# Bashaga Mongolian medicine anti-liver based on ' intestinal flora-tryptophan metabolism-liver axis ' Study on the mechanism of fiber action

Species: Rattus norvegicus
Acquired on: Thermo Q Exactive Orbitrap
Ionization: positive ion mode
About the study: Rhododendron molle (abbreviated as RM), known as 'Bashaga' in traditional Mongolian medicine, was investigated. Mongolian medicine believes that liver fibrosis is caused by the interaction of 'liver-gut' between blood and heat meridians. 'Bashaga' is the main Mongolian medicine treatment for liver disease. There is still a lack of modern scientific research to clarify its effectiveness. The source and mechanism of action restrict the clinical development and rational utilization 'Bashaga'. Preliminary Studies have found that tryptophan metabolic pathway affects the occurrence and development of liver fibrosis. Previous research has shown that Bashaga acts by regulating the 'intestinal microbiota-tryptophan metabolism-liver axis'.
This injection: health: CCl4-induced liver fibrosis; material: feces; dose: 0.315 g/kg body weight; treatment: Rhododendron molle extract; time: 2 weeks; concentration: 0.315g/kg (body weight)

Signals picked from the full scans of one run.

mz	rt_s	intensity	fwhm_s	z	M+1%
323.258	235	5.3e5	30	-	-
387.144	235	5.1e5	17	-	-
403.139	235	4.8e5	15	-	-
263.128	235	4.3e5	19	-	-
359.269	235	3.9e5	11	-	-
367.227	235	3.4e5	34	-	-
385.128	235	3.4e5	13	-	-
341.195	235	3.2e5	21	-	-
261.185	235	2.8e5	26	-	-
211.097	238	2.0e6	21	-	-
424.196	238	1.2e6	9	-	-
517.329	238	9.8e5	17	1	35
219.138	238	8.7e5	49	-	-
251.201	238	7.9e5	13	-	-
239.055	238	5.1e5	11	-	-
341.269	238	3.0e5	28	-	-
363.180	240	1.9e6	13	-	-
480.317	240	1.6e6	9	1	27
639.291	240	1.5e6	13	-	-
909.425	240	1.4e6	9	-	-
367.210	240	1.1e6	32	-	-
887.443	240	1.0e6	9	-	-
661.272	240	1.0e6	11	-	-
403.353	240	5.8e5	13	-	-
326.196	240	5.3e5	47	-	-
391.210	240	3.9e5	60	-	-
389.123	240	3.6e5	15	-	-
321.170	240	3.5e5	23	-	-
602.223	242	2.4e6	13	1	32
394.186	242	2.2e6	9	-	-
181.086	242	1.8e6	22	-	-
432.241	242	1.7e6	17	1	27
635.308	242	1.6e6	13	1	36
399.142	242	1.4e6	9	-	-
567.186	242	1.3e6	15	1	35
607.312	242	8.9e5	13	-	-
202.217	242	8.0e5	11	-	-
607.179	242	8.0e5	13	-	-
585.197	242	7.0e5	17	-	-
357.134	242	5.9e5	26	-	-
275.164	242	5.9e5	17	-	-
657.289	242	5.4e5	13	-	-
131.049	242	4.6e5	15	-	-
458.334	242	4.3e5	11	-	-
114.074	242	3.5e5	15	-	-
477.284	242	3.4e5	9	-	-
343.263	242	3.2e5	22	-	-
442.210	244	1.6e6	11	2	39
262.238	244	1.4e6	9	-	-
335.222	244	1.1e6	45	-	-
655.271	244	9.3e5	9	-	-
339.253	244	7.2e5	49	-	-
409.273	244	5.2e5	45	-	-
305.247	244	3.8e5	34	-	-
491.300	244	3.8e5	62	-	-
505.352	244	3.5e5	26	-	-
479.300	244	3.4e5	28	-	-
139.018	244	3.3e5	21	-	-
415.247	244	3.0e5	24	-	-
155.107	244	2.7e5	45	-	-
130.065	246	2.1e6	9	-	-
459.163	246	1.8e6	9	-	-
261.160	246	1.6e6	9	-	-
414.307	246	1.5e6	11	-	-
369.242	246	1.4e6	58	1	30
146.060	246	1.4e6	9	-	-
637.275	246	1.4e6	13	-	-
353.232	246	1.1e6	34	-	-
405.191	246	8.3e5	24	-	-
514.320	246	7.4e5	13	-	-
500.385	246	7.2e5	9	-	-
315.123	246	6.8e5	26	-	-
406.267	246	6.7e5	26	-	-
454.207	246	6.0e5	9	-	-
585.233	246	5.9e5	6	-	-
397.257	246	4.7e5	43	-	-
357.243	246	4.6e5	26	-	-
375.216	246	4.2e5	58	-	-
375.253	246	3.8e5	28	-	-
473.363	246	3.4e5	11	-	-
267.195	246	3.3e5	15	-	-
493.315	246	3.2e5	39	-	-
295.191	246	3.2e5	32	-	-
433.258	246	3.2e5	32	-	-
463.342	246	3.1e5	37	-	-
655.236	246	2.9e5	9	-	-
435.325	246	2.8e5	15	-	-
365.232	248	2.2e6	15	-	-
429.300	248	2.2e6	32	1	31
375.180	248	1.4e6	11	-	-
447.311	248	1.3e6	69	1	30
139.112	248	1.3e6	9	-	-
298.073	248	1.0e6	7	-	-
235.096	248	1.0e6	32	-	-
393.190	248	1.0e6	9	-	-
449.326	248	8.3e5	45	-	-
423.289	248	7.7e5	17	-	-
419.291	248	7.5e5	11	-	-
404.252	248	5.2e5	32	-	-
425.268	248	3.9e5	32	-	-
414.230	248	3.1e5	13	-	-
609.230	251	1.7e6	9	-	-
469.331	251	1.7e6	11	-	-
501.322	251	1.4e6	13	-	-
359.258	251	1.2e6	13	-	-
371.149	251	1.1e6	11	-	-
351.232	251	1.0e6	17	-	-
110.522	251	1.0e6	19	-	-
331.227	251	9.4e5	15	-	-
349.201	251	8.3e5	30	-	-
443.279	251	7.6e5	43	-	-
341.247	251	7.6e5	24	-	-
451.320	251	6.9e5	9	-	-
273.185	251	6.9e5	41	-	-
407.170	251	6.6e5	38	-	-
505.315	251	6.2e5	30	-	-
421.185	251	5.9e5	9	-	-
303.195	251	5.3e5	24	-	-
285.185	251	4.6e5	32	-	-
401.232	251	4.3e5	30	-	-
212.128	251	3.8e5	13	-	-
343.227	251	3.0e5	56	-	-
617.248	253	2.3e6	9	-	-
287.091	253	2.3e6	6	-	-
546.271	253	1.8e6	9	1	29
503.421	253	1.7e6	9	-	-
429.152	253	1.5e6	9	-	-
207.065	253	1.0e6	62	-	-
403.175	253	8.8e5	11	-	-
653.256	253	7.9e5	9	-	-
627.242	253	6.9e5	9	-	-
461.289	253	6.9e5	60	-	-
503.336	253	6.1e5	76	-	-
645.253	253	5.4e5	19	-	-
819.318	253	2.7e5	11	-	-
200.250	255	2.5e6	9	-	-
405.264	255	2.4e6	26	-	-
305.186	255	2.4e6	11	-	-
249.112	255	2.1e6	15	1	24
200.254	255	1.1e6	9	-	-
637.225	255	8.9e5	9	-	-
321.242	255	8.7e5	52	-	-
568.252	255	8.5e5	9	-	-
385.128	255	7.5e5	9	-	-
200.219	255	7.4e5	9	-	-
299.237	255	7.1e5	22	-	-
419.242	255	5.0e5	56	-	-
419.170	255	5.0e5	45	-	-
335.237	255	4.8e5	17	-	-
549.376	255	4.7e5	45	-	-
419.279	255	3.6e5	56	-	-
113.017	255	3.4e5	22	-	-
435.236	255	3.3e5	28	-	-
401.337	257	2.2e6	9	-	-
178.086	257	1.8e6	6	-	-
403.248	257	1.8e6	34	-	-
613.359	257	1.6e6	13	1	35
132.081	257	1.4e6	6	-	-
427.266	257	1.4e6	9	-	-
445.295	257	1.3e6	62	-	-
442.316	257	1.3e6	9	-	-
333.206	257	9.9e5	58	-	-
384.238	257	8.4e5	13	-	-
597.233	257	8.0e5	11	-	-
615.243	257	7.5e5	9	-	-
408.282	257	7.4e5	13	-	-
233.081	257	5.8e5	9	-	-
447.273	257	5.2e5	13	-	-
428.287	257	4.6e5	30	-	-
484.244	257	4.1e5	13	-	-
435.273	257	3.0e5	17	-	-
166.086	257	2.2e5	17	-	-
140.951	257	2.2e5	15	-	-
275.200	259	2.5e6	11	1	14
401.160	259	1.3e6	11	-	-
347.243	259	1.1e6	9	-	-
401.268	259	1.1e6	11	-	-
417.263	259	1.1e6	19	-	-
329.232	259	1.1e6	9	-	-
385.237	259	9.6e5	45	-	-
474.330	259	7.4e5	30	-	-
399.253	259	6.7e5	24	-	-
287.200	259	6.5e5	24	-	-
643.238	259	4.6e5	17	-	-
383.258	259	4.5e5	35	-	-
459.273	259	4.2e5	37	-	-
257.190	259	3.1e5	26	-	-
421.274	259	2.9e5	28	-	-
341.211	259	2.3e5	15	-	-
635.377	261	2.5e6	6	-	-
466.233	261	2.3e6	9	-	-
122.097	261	1.9e6	13	-	-
247.180	261	1.0e6	9	-	-
233.117	261	6.2e5	13	-	-
457.256	261	5.6e5	13	-	-
414.322	261	3.2e5	9	-	-
477.284	261	2.7e5	19	-	-
219.102	263	2.2e6	11	-	-
417.225	263	3.5e5	30	-	-
539.191	263	3.3e5	19	-	-
472.348	266	1.5e6	13	-	-
463.214	266	1.0e6	9	-	-
421.258	266	9.7e5	11	-	-
333.263	266	9.0e5	9	-	-
214.253	266	7.7e5	9	-	-
361.237	266	7.7e5	19	-	-
315.253	266	7.5e5	11	-	-
245.154	266	7.1e5	13	-	-
149.096	266	7.0e5	11	-	-
384.259	266	6.7e5	9	-	-
593.234	266	6.3e5	9	-	-
429.369	266	4.5e5	9	-	-
319.242	266	4.3e5	13	-	-
504.241	266	4.0e5	13	-	-
413.269	266	2.8e5	11	-	-
305.211	266	2.7e5	48	-	-
561.340	266	2.3e5	39	-	-
401.304	266	2.3e5	15	-	-
246.058	268	1.9e6	9	-	-
487.305	268	1.7e6	24	1	38
422.181	268	1.5e6	11	-	-
387.144	268	9.8e5	15	-	-
475.305	268	6.6e5	45	-	-
611.343	268	6.5e5	13	-	-
298.274	268	6.5e5	9	-	-
405.154	268	4.9e5	9	-	-
277.180	268	3.4e5	67	-	-
515.298	268	3.1e5	48	-	-
424.329	268	2.8e5	9	-	-
181.122	268	2.7e5	52	-	-
213.164	268	2.6e5	37	-	-
477.303	268	2.3e5	9	-	-
195.994	268	2.3e5	70	-	-
383.294	268	2.0e5	24	-	-
150.091	270	1.4e6	9	-	-
485.326	270	1.2e6	19	-	-
467.316	270	1.1e6	15	1	29
457.295	270	7.9e5	76	1	47
374.363	270	7.5e5	9	-	-
347.306	270	6.5e5	9	-	-
345.133	270	4.8e5	11	-	-
427.136	270	4.8e5	9	-	-
831.282	270	3.0e5	9	-	-
379.247	270	2.9e5	37	-	-
417.300	270	2.7e5	52	-	-
613.227	270	2.4e5	24	-	-
313.216	272	6.0e5	39	-	-
503.299	272	4.1e5	73	-	-
607.313	272	2.8e5	11	-	-
244.227	272	2.6e5	9	-	-
331.227	274	1.1e6	13	-	-
385.274	274	7.6e5	13	-	-
439.284	274	5.0e5	75	-	-
389.196	274	4.1e5	13	-	-
407.206	274	2.9e5	9	-	-
501.283	274	2.7e5	48	-	-
489.285	274	2.2e5	22	-	-
464.218	276	2.6e6	9	-	-
471.310	276	2.3e6	22	1	30
383.327	276	2.1e6	13	1	24
249.185	276	2.0e6	13	-	-
337.252	276	1.9e6	11	1	33
299.128	276	1.7e6	11	-	-
415.321	276	1.7e6	22	1	27
243.102	276	1.6e6	9	-	-
351.253	276	1.4e6	9	-	-
339.170	276	1.2e6	9	-	-
425.305	276	1.1e6	28	1	27
285.664	276	1.1e6	9	-	-
453.300	276	1.1e6	19	1	42
274.258	276	1.0e6	9	-	-
491.336	276	7.8e5	15	-	-
343.263	276	7.5e5	9	-	-
267.195	276	7.4e5	9	-	-
221.117	276	7.2e5	15	-	-
293.650	276	6.6e5	9	-	-
341.174	276	6.5e5	9	-	-
439.357	276	5.3e5	22	-	-
147.044	276	5.2e5	13	-	-
416.246	276	5.1e5	26	-	-
457.367	276	4.8e5	15	-	-
123.044	276	4.8e5	9	-	-
265.107	276	4.4e5	9	-	-
490.324	276	4.3e5	52	-	-
395.241	276	4.1e5	41	-	-
267.159	276	3.8e5	13	-	-
445.257	276	3.5e5	24	-	-
155.991	276	3.4e5	56	-	-
133.065	276	3.1e5	30	-	-
231.174	276	3.0e5	28	-	-
273.221	276	2.8e5	22	-	-
207.102	276	2.8e5	11	-	-
498.325	276	2.5e5	9	-	-
427.246	276	2.4e5	13	-	-
483.273	276	2.2e5	22	-	-
447.346	276	1.9e5	59	-	-
429.118	279	1.9e6	9	-	-
443.316	279	1.5e6	26	1	28
651.240	279	1.1e6	9	-	-
359.149	279	1.1e6	11	-	-
461.326	279	1.0e6	50	1	27
484.363	279	9.1e5	9	-	-
311.237	279	8.8e5	9	-	-
486.328	279	8.8e5	17	-	-
365.232	279	7.6e5	13	-	-
433.332	279	6.3e5	37	1	37
635.209	279	5.6e5	9	-	-
289.216	279	5.5e5	13	-	-
301.216	279	5.2e5	48	-	-
307.191	279	5.1e5	22	-	-
547.360	279	4.8e5	117	-	-
231.138	279	4.3e5	9	-	-
629.259	279	4.1e5	9	-	-
491.282	279	4.0e5	11	-	-
442.280	279	3.9e5	35	-	-
407.294	279	3.9e5	43	-	-
242.248	279	3.7e5	9	-	-
211.096	279	3.6e5	13	-	-
619.312	279	3.6e5	11	-	-
519.331	279	3.5e5	26	-	-
329.138	279	3.5e5	9	-	-
229.039	279	3.4e5	9	-	-
665.335	279	3.0e5	9	-	-
660.379	279	2.7e5	9	-	-
502.324	279	2.5e5	19	-	-
153.993	279	2.5e5	76	-	-
425.268	279	2.3e5	13	-	-
336.238	279	2.2e5	80	-	-
165.127	279	2.0e5	17	-	-
185.133	279	1.9e5	32	-	-
321.206	279	1.9e5	35	-	-
347.222	281	2.0e6	9	1	21
403.353	281	1.7e6	6	-	-
110.522	281	7.3e5	24	-	-
630.254	281	4.7e5	9	-	-
496.309	281	4.1e5	11	-	-
130.967	281	3.1e5	91	-	-
397.274	281	2.0e5	65	-	-
250.112	283	2.4e6	11	-	-
374.305	283	9.8e5	11	-	-
356.295	283	9.5e5	9	-	-
817.302	283	3.0e5	13	-	-
179.143	283	2.1e5	20	-	-
275.128	285	2.4e6	7	-	-
114.092	285	1.4e6	72	-	-
151.075	285	1.0e6	11	-	-
411.358	285	8.5e5	9	-	-
253.216	285	8.2e5	9	-	-
247.133	285	6.7e5	7	-	-
298.274	285	6.4e5	9	-	-
186.222	285	6.4e5	9	-	-
265.144	285	3.8e5	9	-	-
305.247	285	2.6e5	37	-	-
412.269	285	2.2e5	17	-	-
167.143	287	2.2e6	9	-	-
185.154	287	1.6e6	9	-	-
355.295	287	8.4e5	9	-	-
371.105	287	7.3e5	9	-	-
401.159	287	7.0e5	19	-	-
373.306	287	4.0e5	13	-	-
482.347	287	3.1e5	15	-	-
347.185	287	2.0e5	15	-	-
355.246	289	2.4e6	15	1	24
255.211	289	1.7e6	11	-	-
469.331	289	1.6e6	13	1	33
149.133	289	1.3e6	11	-	-
487.342	289	1.2e6	13	1	33
303.170	289	9.4e5	9	-	-
227.164	289	9.2e5	9	-	-
244.264	289	8.7e5	9	-	-
530.390	289	7.9e5	13	-	-
451.320	289	7.8e5	13	-	-
272.258	289	7.4e5	11	-	-
326.105	289	7.3e5	9	-	-
315.253	289	6.7e5	13	-	-
333.263	289	6.1e5	13	-	-
377.232	289	5.2e5	20	-	-
283.242	289	4.6e5	9	-	-
136.022	289	4.4e5	13	-	-
845.298	289	3.6e5	9	-	-
325.274	289	3.1e5	9	-	-
261.221	289	2.6e5	15	-	-
195.102	289	2.3e5	15	-	-
446.327	289	2.1e5	9	-	-
419.315	289	2.0e5	17	-	-
259.096	292	8.1e5	9	-	-
119.086	292	7.8e5	13	-	-
464.320	292	7.3e5	9	-	-
258.243	292	6.0e5	13	-	-
349.321	292	3.8e5	11	-	-
323.184	292	2.8e5	11	-	-
307.263	292	2.8e5	26	-	-
213.148	292	2.8e5	13	-	-
237.185	292	2.3e5	11	-	-
480.314	294	2.4e6	9	1	32
455.352	294	1.3e6	13	1	27
517.315	294	1.0e6	9	-	-
437.341	294	1.0e6	13	1	28
473.363	294	8.4e5	13	1	31
406.331	294	7.1e5	9	-	-
